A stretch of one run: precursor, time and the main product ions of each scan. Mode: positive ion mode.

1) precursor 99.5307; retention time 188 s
big peaks: m/z 88.0199; 97.0295; 97.9882
mid-size peaks: m/z 87.0019; 97.0947
small peaks: m/z 89.9680; 89.9963

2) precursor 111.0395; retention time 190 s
big peaks: m/z 88.0242; 97.0276; 99.0109
mid-size peaks: m/z 87.0000; 90.9589; 98.0177; 99.8767; 100.0119; 100.0298; 100.0775; 108.0138
small peaks: m/z 96.0066; 100.8607

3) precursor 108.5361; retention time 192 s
big peaks: m/z 86.0072; 87.0058; 97.0283; 97.9955; 98.0277; 106.0333
mid-size peaks: m/z 90.9458; 100.1314

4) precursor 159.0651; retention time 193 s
big peaks: m/z 95.9736; 97.9670; 106.9916; 131.9715; 137.9838; 159.0627
mid-size peaks: m/z 117.0519; 141.0885; 141.9613; 156.0059
small peaks: m/z 156.0780

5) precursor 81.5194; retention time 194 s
big peaks: m/z 79.0161

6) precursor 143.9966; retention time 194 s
big peaks: m/z 84.9611; 121.9658
mid-size peaks: m/z 82.9445; 84.0181; 91.0253; 97.9882; 102.9703; 104.0160; 112.0219; 116.9657; 118.9632; 122.0176; 125.9926; 126.1041

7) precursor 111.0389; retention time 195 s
big peaks: m/z 98.5118; 100.0299
mid-size peaks: m/z 79.5521; 90.5253; 99.5294; 108.5208

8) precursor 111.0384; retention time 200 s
big peaks: m/z 77.9957; 87.0012; 88.0223; 97.0304; 99.0152
mid-size peaks: m/z 97.0086; 97.0517; 100.0359; 108.0201
small peaks: m/z 107.0346

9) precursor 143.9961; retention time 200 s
big peaks: m/z 84.9600; 124.9903; 127.9731; 141.0695; 143.9980
mid-size peaks: m/z 83.0206; 97.9922; 125.9835; 127.0885; 134.0120
small peaks: m/z 126.1131

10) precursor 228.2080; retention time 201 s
big peaks: m/z 156.1426
mid-size peaks: m/z 126.0530; 149.0598; 158.0139; 163.9875; 170.0849; 183.1405; 186.9837; 194.0637; 199.0166; 213.1047; 219.0490

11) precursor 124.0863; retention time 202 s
big peaks: m/z 124.0869
mid-size peaks: m/z 79.0176; 80.0158; 82.0219; 84.9613; 88.0213; 91.0248; 92.0241; 95.0836; 97.0303; 100.0338; 101.0288; 102.0304; 109.0373

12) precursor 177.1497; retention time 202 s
big peaks: m/z 101.0980; 116.0047; 177.1510
mid-size peaks: m/z 89.0579; 102.0989; 117.0887; 130.0918; 159.1558; 162.9709; 166.0642
small peaks: m/z 110.9369

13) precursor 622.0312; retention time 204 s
big peaks: m/z 622.0289
mid-size peaks: m/z 248.9142; 274.9306; 295.1888; 298.9651; 334.9446; 356.7791; 363.8438; 415.9816; 502.1918; 532.8261; 547.9527; 558.0195; 565.2226

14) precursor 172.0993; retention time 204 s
big peaks: m/z 138.0683; 172.0989
mid-size peaks: m/z 84.9596; 87.0450; 98.9970; 100.0283; 114.0984; 120.9824; 131.0007; 131.9468; 132.0027; 150.0127; 153.1268; 166.0285

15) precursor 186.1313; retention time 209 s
big peaks: m/z 163.1159
mid-size peaks: m/z 108.0537; 111.0817; 113.0961; 127.0930; 143.9972; 145.1032; 146.9801; 151.9997; 165.1070; 173.9944; 180.0201; 181.1280; 186.1289

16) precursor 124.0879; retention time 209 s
big peaks: m/z 124.0870
mid-size peaks: m/z 106.9796; 113.9711; 122.0345

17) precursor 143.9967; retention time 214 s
big peaks: m/z 84.9606; 102.0686; 122.0197; 125.9906
mid-size peaks: m/z 121.9704
small peaks: m/z 131.9579

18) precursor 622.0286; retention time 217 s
big peaks: m/z 622.0356
mid-size peaks: m/z 222.0459; 259.9875; 291.9859; 347.1700; 424.1873; 425.3265; 522.9581; 524.8876; 536.3000; 542.2836; 547.4163; 569.4263; 583.1190

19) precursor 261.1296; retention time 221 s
big peaks: m/z 261.1309
mid-size peaks: m/z 131.0731; 143.9938; 146.0121; 160.9877; 186.1119; 202.0995; 203.0302; 205.0042; 212.9827; 226.9789; 239.0968; 241.9397; 243.9292

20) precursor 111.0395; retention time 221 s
big peaks: m/z 74.9755; 79.0175; 88.0206; 90.0040; 97.0283; 99.0136; 107.0265; 109.0019
mid-size peaks: m/z 77.9958; 87.0039; 99.0896; 99.1094; 106.0353

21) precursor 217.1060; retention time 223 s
big peaks: m/z 217.1056
mid-size peaks: m/z 151.9771; 158.0814; 171.9856; 172.0951; 175.0708; 176.0349; 176.9435; 181.1173; 194.0969; 199.1064
small peaks: m/z 99.0442; 143.0079

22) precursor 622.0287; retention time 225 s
big peaks: m/z 622.0305
mid-size peaks: m/z 143.9773; 204.9731; 248.9826; 250.9818; 311.9489; 393.9780; 413.0217; 449.9802; 475.9528; 487.1346; 500.8460; 506.0161; 530.3816

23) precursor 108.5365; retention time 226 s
big peaks: m/z 77.9993; 87.0002; 88.0216; 97.0281; 98.0140; 100.0519; 106.0344
mid-size peaks: m/z 90.9288; 93.0785; 96.0048; 98.9809

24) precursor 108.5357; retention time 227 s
big peaks: m/z 87.0032; 97.0342; 98.0120
mid-size peaks: m/z 88.0213; 89.0090; 94.8995; 96.0107; 97.9077; 98.8563; 98.8859; 98.9611; 98.9986; 99.1055

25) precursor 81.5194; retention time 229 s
big peaks: m/z 79.0179
small peaks: m/z 77.1132

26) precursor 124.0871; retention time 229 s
big peaks: m/z 82.0193; 83.0423; 84.0527; 88.0212; 91.0209; 100.0292; 111.0351; 124.0872

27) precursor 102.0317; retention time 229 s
big peaks: m/z 79.0171; 88.0224
mid-size peaks: m/z 84.9575; 97.0266
small peaks: m/z 97.1183

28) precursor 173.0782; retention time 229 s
big peaks: m/z 104.0079; 132.0042; 149.0354; 150.0165; 163.0669; 173.0777
mid-size peaks: m/z 87.0335; 95.0874; 114.0894; 125.9814; 133.9361; 144.9593; 148.9820; 150.9932

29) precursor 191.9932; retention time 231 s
big peaks: m/z 149.9666; 167.9765; 180.9781
mid-size peaks: m/z 82.9753; 97.9686; 98.9571; 116.0002; 150.9371; 150.9639; 166.0023; 168.9759; 169.0078; 175.0943; 177.0465

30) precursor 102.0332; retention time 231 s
big peaks: m/z 79.0166; 88.0230; 97.0279
mid-size peaks: m/z 84.9585; 88.0736; 89.0202; 93.1163; 100.0298
small peaks: m/z 79.0847; 88.8758; 91.0539

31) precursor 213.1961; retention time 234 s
big peaks: m/z 80.9484; 112.9517; 125.9889; 126.9875; 130.0891; 141.0103; 153.0866; 189.9885; 210.9330; 213.1970
mid-size peaks: m/z 84.9592; 111.0517; 143.9984; 174.1010

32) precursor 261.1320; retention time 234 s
big peaks: m/z 261.1343
mid-size peaks: m/z 140.9939; 142.1223; 142.9507; 143.9975; 145.0023; 162.0063; 177.9497; 184.0966; 186.1153; 217.9554; 221.0630; 237.1087; 243.9228

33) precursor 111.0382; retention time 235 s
big peaks: m/z 80.0156; 97.0288; 99.0117
mid-size peaks: m/z 79.0192; 87.0031; 87.9131; 88.0225; 88.0921; 89.0014; 89.8682; 106.0148
small peaks: m/z 87.9951; 88.9395

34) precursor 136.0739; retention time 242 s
big peaks: m/z 136.0752
mid-size peaks: m/z 76.9267; 108.0886; 115.9619; 117.0779; 125.0218; 126.0353; 134.0377
small peaks: m/z 113.0346

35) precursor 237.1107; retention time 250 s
big peaks: m/z 219.1745; 220.1771
mid-size peaks: m/z 97.9942; 105.0365; 109.1077; 124.0364; 173.0822; 196.9798; 201.9215; 203.9579; 205.9617; 213.9383; 221.1784; 237.1104

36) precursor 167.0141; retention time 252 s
big peaks: m/z 125.9850; 143.9994
mid-size peaks: m/z 98.9551; 109.0061; 110.0027; 115.9682; 124.0890; 125.0727; 126.9766; 139.9868; 144.9618; 148.0856; 149.0746; 162.0101

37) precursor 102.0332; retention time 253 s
big peaks: m/z 79.0164; 88.0222
mid-size peaks: m/z 82.0234; 83.9232; 90.0207; 91.0290; 97.0281
small peaks: m/z 85.1021; 90.0697; 90.1264; 90.9967; 98.0963

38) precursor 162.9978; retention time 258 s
big peaks: m/z 139.9816
mid-size peaks: m/z 84.9570; 97.9917; 102.9698; 116.9673; 117.9952; 121.9674; 139.9987; 140.9743; 143.9930; 145.1064; 151.0364; 152.0447; 162.9965

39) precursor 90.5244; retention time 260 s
big peaks: m/z 79.0166; 88.0228
mid-size peaks: m/z 76.5151; 81.5215; 87.0005; 88.5194; 90.5252
small peaks: m/z 80.8300

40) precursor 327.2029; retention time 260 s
big peaks: m/z 214.1213
mid-size peaks: m/z 95.0849; 145.0733; 190.0561; 199.1245; 213.9311; 215.1490; 232.1299; 267.1705; 270.9862; 284.0748; 285.0843; 286.2773; 304.0818

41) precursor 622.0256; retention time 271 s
big peaks: m/z 622.0284
mid-size peaks: m/z 233.1083; 269.9449; 274.9252; 287.9557; 310.3727; 316.9359; 347.0830; 359.2517; 403.8186; 445.0319; 457.9628; 524.5206; 590.4895

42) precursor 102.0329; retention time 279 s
big peaks: m/z 79.0169
mid-size peaks: m/z 82.0217; 88.0216; 89.0238; 91.0272; 97.0294; 99.0399; 100.0337
small peaks: m/z 95.0039; 100.0993

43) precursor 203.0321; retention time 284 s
big peaks: m/z 143.9952; 162.0042
mid-size peaks: m/z 97.9890; 101.0581; 114.0867; 142.0623; 160.0538; 160.9833; 171.0003; 177.0217; 179.9888; 180.0128; 180.0368; 197.0010

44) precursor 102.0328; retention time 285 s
big peaks: m/z 79.0162; 88.0230; 97.0283
mid-size peaks: m/z 84.8800; 89.0252; 91.0268; 98.0408

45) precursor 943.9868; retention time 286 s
big peaks: m/z 83.0219; 311.1184; 436.1296; 943.9857
mid-size peaks: m/z 124.0356; 224.0812; 502.4764; 595.8289; 694.7073; 755.2658; 783.4776; 790.0525; 880.7789; 941.1191

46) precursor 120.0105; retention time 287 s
big peaks: m/z 97.0312; 97.9877; 101.9494; 109.0282; 112.9787; 113.9635; 120.0122

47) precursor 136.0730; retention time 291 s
big peaks: m/z 136.0733
mid-size peaks: m/z 79.1003; 95.0813; 118.0343; 124.0315
small peaks: m/z 91.0573; 98.9824; 116.9933

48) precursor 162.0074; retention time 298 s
big peaks: m/z 139.9831; 144.9971
mid-size peaks: m/z 84.9590; 102.0882; 121.9746; 125.9877; 138.9775; 140.0154; 144.0036; 162.0105
small peaks: m/z 120.9094

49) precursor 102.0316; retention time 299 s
big peaks: m/z 79.0161; 88.0230; 97.0292
mid-size peaks: m/z 84.9613; 87.9277; 93.0884; 96.1174
small peaks: m/z 88.0694

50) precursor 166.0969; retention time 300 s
big peaks: m/z 124.0873; 125.9850; 166.0962
mid-size peaks: m/z 84.9588; 93.0681; 107.0919; 108.0426; 121.9765; 124.9633; 125.0815; 141.9744; 143.9969; 149.9617
small peaks: m/z 157.0551

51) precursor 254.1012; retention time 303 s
big peaks: m/z 172.0967; 254.1033
mid-size peaks: m/z 89.0617; 121.1005; 123.9858; 168.0687; 173.1015; 212.0065; 214.1221; 219.1818; 232.9490; 235.2457; 239.1512; 239.9775

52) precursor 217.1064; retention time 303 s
big peaks: m/z 217.1065
mid-size peaks: m/z 98.0083; 115.1200; 157.0535; 158.0792; 159.9370; 168.0662; 174.1122; 174.9159; 174.9948; 186.9243; 187.1201; 193.0103; 194.9692

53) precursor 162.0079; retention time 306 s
big peaks: m/z 125.9886; 139.9852; 144.0002; 162.0093
mid-size peaks: m/z 84.9578; 99.0424; 117.9812; 122.9740; 136.0085; 140.9803

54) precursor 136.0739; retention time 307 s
big peaks: m/z 136.0740
mid-size peaks: m/z 95.0587
small peaks: m/z 98.0162; 109.0769; 123.9549; 132.9512

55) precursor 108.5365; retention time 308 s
big peaks: m/z 87.0053; 97.0286; 97.9926

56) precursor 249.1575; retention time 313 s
big peaks: m/z 136.0739
mid-size peaks: m/z 135.0798; 136.0266; 137.0721; 143.9915; 160.9943; 177.1259; 190.0217; 193.0097; 208.0241; 220.1832; 226.2067; 227.9624
small peaks: m/z 154.8879

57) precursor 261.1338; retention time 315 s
big peaks: m/z 261.1320
mid-size peaks: m/z 136.0709; 148.0156; 185.0424; 192.8527; 203.0366; 207.9844; 220.0273; 231.0290; 237.1001; 240.0359; 242.0825; 248.9734
small peaks: m/z 244.1222

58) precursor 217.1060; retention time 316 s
big peaks: m/z 217.1043
mid-size peaks: m/z 97.9903; 102.9462; 144.9857; 145.0719; 159.9643; 176.9752; 184.1076; 190.0109; 193.0955
small peaks: m/z 101.9621; 156.9934; 199.1344

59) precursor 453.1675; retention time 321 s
big peaks: m/z 453.1702
mid-size peaks: m/z 164.0662; 164.9154; 221.9715; 244.9579; 273.0766; 273.8986; 281.9893; 291.9005; 342.1240; 357.1646; 378.0325; 397.2389; 428.4642

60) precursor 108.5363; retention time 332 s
big peaks: m/z 86.9999; 97.0284; 97.9985; 98.0155
mid-size peaks: m/z 96.0049

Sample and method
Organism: Pan troglodytes
MS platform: maXis
Preparation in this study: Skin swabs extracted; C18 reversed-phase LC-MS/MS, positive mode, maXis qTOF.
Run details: material: skin swab; method: C18 reversed-phase, positive mode, maXis
Study: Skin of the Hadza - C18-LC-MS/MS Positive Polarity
